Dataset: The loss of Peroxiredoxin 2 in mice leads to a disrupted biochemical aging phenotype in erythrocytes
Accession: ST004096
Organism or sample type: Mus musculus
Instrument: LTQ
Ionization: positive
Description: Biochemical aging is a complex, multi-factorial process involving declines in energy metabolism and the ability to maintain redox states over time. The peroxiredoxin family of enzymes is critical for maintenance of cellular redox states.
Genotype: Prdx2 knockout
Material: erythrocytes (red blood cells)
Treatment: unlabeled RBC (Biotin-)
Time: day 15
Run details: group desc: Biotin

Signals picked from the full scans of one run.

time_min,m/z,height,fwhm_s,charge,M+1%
0.61,682.5,2.6e4,3,-,-
0.61,359.8,2.4e4,3,-,-
0.61,226.3,1.9e4,2,-,-
0.61,434.2,1.4e4,4,-,-
0.61,730.4,8.8e4,4,1,46
0.61,462.8,4.2e4,5,-,-
0.61,427.9,3.6e4,4,-,-
0.61,511.6,3.1e4,2,-,-
0.61,378.8,2.8e4,5,-,-
0.61,530.7,2.4e4,4,1,23
0.61,344.0,2.3e4,3,-,-
0.61,418.4,2.0e4,6,-,-
0.61,498.7,1.6e4,4,-,-
0.61,710.6,1.3e4,5,-,-
0.61,688.6,1.2e4,2,-,-
0.61,605.0,1.2e4,3,-,-
0.62,732.5,5.6e4,3,-,-
0.62,884.4,3.9e4,2,1,22
0.62,626.6,2.7e4,3,-,-
0.62,629.8,2.2e4,3,-,-
0.62,666.4,2.1e4,2,-,-
0.62,950.5,2.1e4,2,1,53
0.62,582.7,1.8e4,3,-,-
0.62,637.3,1.7e4,3,-,-
0.62,750.6,1.3e4,3,-,-
0.62,823.6,1.3e4,2,-,-
0.62,589.4,1.1e4,2,-,-
0.63,433.2,4.8e4,5,-,-
0.63,846.3,3.8e4,3,1,47
0.63,898.4,3.6e4,3,1,66
0.63,632.6,3.4e4,4,-,-
0.63,328.8,3.4e4,4,-,-
0.63,815.7,3.3e4,3,-,-
0.63,628.5,3.1e4,2,-,-
0.63,480.7,3.0e4,4,-,-
0.63,900.4,2.9e4,3,-,-
0.63,750.4,2.4e4,2,1,42
0.63,789.5,2.3e4,1,-,-
0.63,934.8,2.0e4,2,-,-
0.63,772.4,1.8e4,2,-,-
